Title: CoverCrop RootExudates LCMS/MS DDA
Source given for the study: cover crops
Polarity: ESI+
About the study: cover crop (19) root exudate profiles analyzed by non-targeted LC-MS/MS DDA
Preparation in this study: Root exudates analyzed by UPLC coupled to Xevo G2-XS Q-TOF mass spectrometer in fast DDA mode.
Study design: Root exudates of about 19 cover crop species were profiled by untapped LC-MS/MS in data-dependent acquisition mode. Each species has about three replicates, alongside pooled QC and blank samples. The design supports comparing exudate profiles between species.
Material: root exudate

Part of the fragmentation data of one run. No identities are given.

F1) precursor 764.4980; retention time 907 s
> 50 %: [203.8927 683.9455 253.2062]

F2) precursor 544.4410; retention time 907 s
> 50 %: [524.8942 350.9993 201.0919 317.1334 430.9331]
15–50 %: [151.1488 208.0992 373.0738 504.2495 280.9546 517.3280]

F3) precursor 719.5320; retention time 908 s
> 50 %: [719.5424]
4–15 %: [491.3338 491.3544 351.2805 320.1839 303.1624 462.3434 405.9774]
≤ 4 %: [147.0949 259.1290 342.2121 579.3690 670.9266 502.2778]

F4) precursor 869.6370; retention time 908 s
> 50 %: [869.6420]
4–15 %: [287.2082 157.1019 642.4830 836.0786 536.9108 421.2347 811.6229 397.2896 326.2128 124.0869]
≤ 4 %: [713.4556]

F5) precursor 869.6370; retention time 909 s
> 50 %: [869.6436]
4–15 %: [700.9460 806.6012 803.5939 311.1526 113.1041 496.8178]

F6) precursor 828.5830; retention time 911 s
> 50 %: [787.4954 231.1022 675.7634 525.8492]
15–50 %: [415.2141 700.8083]

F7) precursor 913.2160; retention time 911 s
> 50 %: [725.6105 878.1260 897.3884 913.2278 828.8572 467.2371]

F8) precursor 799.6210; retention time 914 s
> 50 %: [799.6326]
15–50 %: [715.5687]
4–15 %: [739.7103 155.0681 723.5205 661.4067 618.6144 674.0730 797.1790 462.3227 573.0768 758.0048]
≤ 4 %: [423.2047 604.0854]

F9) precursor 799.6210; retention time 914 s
> 50 %: [799.6326]
4–15 %: [233.1492 193.0295 548.0804 650.6941 435.7645]
≤ 4 %: [797.6754 194.1120 649.8489 736.9193 737.1082]

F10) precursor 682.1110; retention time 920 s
> 50 %: [311.3043 413.2982 297.2740 277.9481]
15–50 %: [227.1181 600.9395 622.3442 297.1654 559.9706]

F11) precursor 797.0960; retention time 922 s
> 50 %: [797.1013]
4–15 %: [769.4876 737.4630 305.2162 585.4082 186.1220 714.9866 770.1387 369.1826 205.0431 453.2741 681.4020 715.9467 281.1857 692.9444 712.9532]

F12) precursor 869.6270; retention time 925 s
> 50 %: [406.0589 621.3640 132.9863]
15–50 %: [823.5104 782.1573 829.9941 439.1443 831.5023]

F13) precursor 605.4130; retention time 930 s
> 50 %: [551.3349]
15–50 %: [239.1522 475.3243 192.9545 306.9324 506.4308 291.1825 450.1814 389.2493 489.7034]

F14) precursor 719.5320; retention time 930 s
> 50 %: [719.5302]
15–50 %: [350.7257 683.4987 283.2688]
4–15 %: [354.2292 551.5159 97.1031 588.8597 583.4634 691.7756 420.1147 440.8884 463.3011 465.1095 678.9531]

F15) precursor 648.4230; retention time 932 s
> 50 %: [608.4079 607.4152]
15–50 %: [551.3237 275.1078 495.9185 564.3957 607.3770 630.2978 517.8870 514.9623 633.1877 496.2576 249.1598 418.0227 578.4534 495.2728]
4–15 %: [80.9455 523.9492]

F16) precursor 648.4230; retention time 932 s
> 50 %: [551.3351]
15–50 %: [607.3859 333.1661 552.3345 360.1521 319.1721]
4–15 %: [551.1463 608.4020 490.1591 557.3380 243.9378 495.2670 194.0202 287.1234 393.9257 552.3183 608.3762]

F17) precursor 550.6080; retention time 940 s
> 50 %: [210.1481 415.1615 495.3499 210.1620 439.2127 495.2563]
15–50 %: [311.0388 439.1985 496.2646 511.0679]

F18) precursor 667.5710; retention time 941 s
> 50 %: [380.7665 610.4990 561.9086 621.9770 356.2353]
15–50 %: [501.4229 430.2970 333.1355 450.4581 225.0109 411.2256 514.8083 457.9644 458.5255 530.0883 586.9682 614.0901 629.5234]

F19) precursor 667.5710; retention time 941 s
> 50 %: [612.2448 532.3867 181.1288 199.0359 400.2654 259.9104 367.1773]
15–50 %: [633.4214 556.0762 255.8594 416.7457 500.2411 383.2261 497.2480 526.3593 541.8872]

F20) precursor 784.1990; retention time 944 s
> 50 %: [784.2017]
15–50 %: [768.7599 242.1000 373.2032 459.8822 727.5390]

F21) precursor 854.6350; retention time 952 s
> 50 %: [854.6393]
15–50 %: [852.3105]
4–15 %: [515.0121 327.0552 702.0272 356.2772]

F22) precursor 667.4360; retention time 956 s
> 50 %: [445.2704 125.1264 217.1283 447.2780 231.1054 469.7054]
15–50 %: [280.9582 362.2106 415.0497 584.3235]

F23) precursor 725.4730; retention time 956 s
> 50 %: [685.4345]
15–50 %: [685.4638]
4–15 %: [703.5013 389.1216 165.0883 686.4193 611.3959 685.4999 525.4039]

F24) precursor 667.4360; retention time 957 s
> 50 %: [569.3878 500.9220 133.0898]
15–50 %: [558.1101 283.2606 151.0976 324.0100 621.3641 622.3912]

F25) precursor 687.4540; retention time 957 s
> 50 %: [559.3611 532.4828 358.0779 550.7518 621.7400 367.2956 682.3159 651.5220 203.0639 426.0847]
15–50 %: [245.0778 281.2406 403.3169 503.2904 551.6777]

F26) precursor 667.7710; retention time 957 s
> 50 %: [667.7709]
15–50 %: [531.1797 423.1560 301.1023]
4–15 %: [234.9345 396.9407 429.2809 419.1134 463.8217 115.0709 311.2939 345.0893 89.0634]

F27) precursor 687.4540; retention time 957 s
> 50 %: [666.2405]
15–50 %: [646.4474 281.2497 545.3503 188.9945 605.9792 644.1843 645.5300 393.0555 223.0471 685.7864]

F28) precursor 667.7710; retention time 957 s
> 50 %: [283.2599]
15–50 %: [249.1711 302.9459 586.9612 477.9456 317.1402 323.2040 335.2251 570.0428 279.0786 429.2926 614.4261 341.2657 257.1509 273.1315 473.3187]

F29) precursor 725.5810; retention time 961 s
> 50 %: [685.4435]
15–50 %: [685.4081]
4–15 %: [686.4456 462.3983 496.9200 323.2057 633.4868 341.3539 721.9081]

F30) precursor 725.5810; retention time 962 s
> 50 %: [685.4456 725.5832]
15–50 %: [703.5035]
4–15 %: [365.0809 267.1565 517.3774 239.2415 348.2929 698.8072 398.0789 277.9231 369.8788 546.1276 191.0881 607.4062 557.0021 644.9385 684.9463]

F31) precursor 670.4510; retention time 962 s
> 50 %: [261.0066 440.9668 588.7668 514.7890 474.3815 548.9104 129.0540]
15–50 %: [177.1067 318.0931 603.3906]

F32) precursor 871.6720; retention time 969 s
> 50 %: [871.6830]
4–15 %: [460.3700 766.4275 651.9554 227.1265 206.1378 74.0921 787.8904 328.9762]

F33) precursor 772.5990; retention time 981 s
> 50 %: [772.6063]
4–15 %: [563.2485 687.0002 735.5018 147.0694 621.9079 628.3899 636.9286]
≤ 4 %: [369.1118 603.0923 690.9366 363.2483 415.9434 603.1793 715.5230]

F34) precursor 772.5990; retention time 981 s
> 50 %: [772.6063]
4–15 %: [754.6304 295.1140 295.1030 250.1474 643.4706 690.9663 507.1852 481.4290 578.3539 348.0601 356.1556 355.0387 592.3878]
≤ 4 %: [221.0779 444.9227 490.3571 629.4344]

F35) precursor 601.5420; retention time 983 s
> 50 %: [255.9555 574.3251 139.0322 189.0830 313.0687 178.1075 526.3251]
15–50 %: [247.0907 555.3524 517.3483 559.2156]

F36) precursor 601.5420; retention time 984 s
> 50 %: [557.3457 501.1454 590.0881 339.1862 554.3638 177.0482 246.1188 308.8612 466.0587 481.3674 376.0583 591.3571 87.0437 303.2865 416.2328 433.9688 445.2996]

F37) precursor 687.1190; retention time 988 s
> 50 %: [325.0247 620.3171 665.4725 646.9677 221.0596 311.0293 518.9302 660.0768]

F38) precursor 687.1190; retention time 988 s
> 50 %: [687.1097]
15–50 %: [313.0961 625.6321 643.1877 216.9198 407.1173 467.9667 290.9508 337.1181 625.6142]

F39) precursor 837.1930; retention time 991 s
> 50 %: [837.1951]
4–15 %: [430.9124 362.9280]
≤ 4 %: [430.9295 566.8932 226.9483 496.9607 565.8244 633.9656 747.8478 359.0732 460.2726 439.1786 209.0374 507.8393 575.8701 218.9192 498.9087]

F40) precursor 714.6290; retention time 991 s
> 50 %: [714.6320]
4–15 %: [692.4799 158.9625]
≤ 4 %: [464.7582 606.9674 381.0942 461.3209 536.8997 632.9915 687.4580]

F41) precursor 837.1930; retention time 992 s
> 50 %: [837.1936]
15–50 %: [430.9103]
4–15 %: [566.8912 634.8869]
≤ 4 %: [644.9460 439.8623 702.8777 498.9216 815.3419 732.9081 564.8481 216.9226 672.9289 808.4296 422.8740 341.0180 581.0038 359.0594]

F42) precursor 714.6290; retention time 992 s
> 50 %: [714.6382]
4–15 %: [512.0701 564.7480 289.1417 310.0342 343.2354]
≤ 4 %: [253.0413 442.9044 146.9988 511.1487 633.4122 421.8969 442.9224 473.3246]

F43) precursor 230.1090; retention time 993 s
> 50 %: [148.0875]
15–50 %: [189.1155 149.0713]
4–15 %: [131.0634 172.0877 107.0592 107.0667 149.0933 66.0403]
≤ 4 %: [108.0672 164.9151 190.1219 172.0963 125.9466 94.0640 102.9430 124.0915 94.0710]

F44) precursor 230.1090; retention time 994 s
> 50 %: [148.0888]
15–50 %: [107.0622 149.0728 131.0639 149.0840]
4–15 %: [102.9551 124.0844 103.9613 172.0878 172.0957 188.0920 121.0825 213.1109 189.1147 105.9465]
≤ 4 %: [206.8959 79.0571 114.9832]

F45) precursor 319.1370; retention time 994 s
> 50 %: [194.8671 216.9017 261.1299 192.8960 217.9069 217.8977 249.8696 203.8708]
15–50 %: [136.9004 201.8876 294.8265 97.9514 221.8730 192.8894 212.2012 118.9249 147.8811 164.9491]
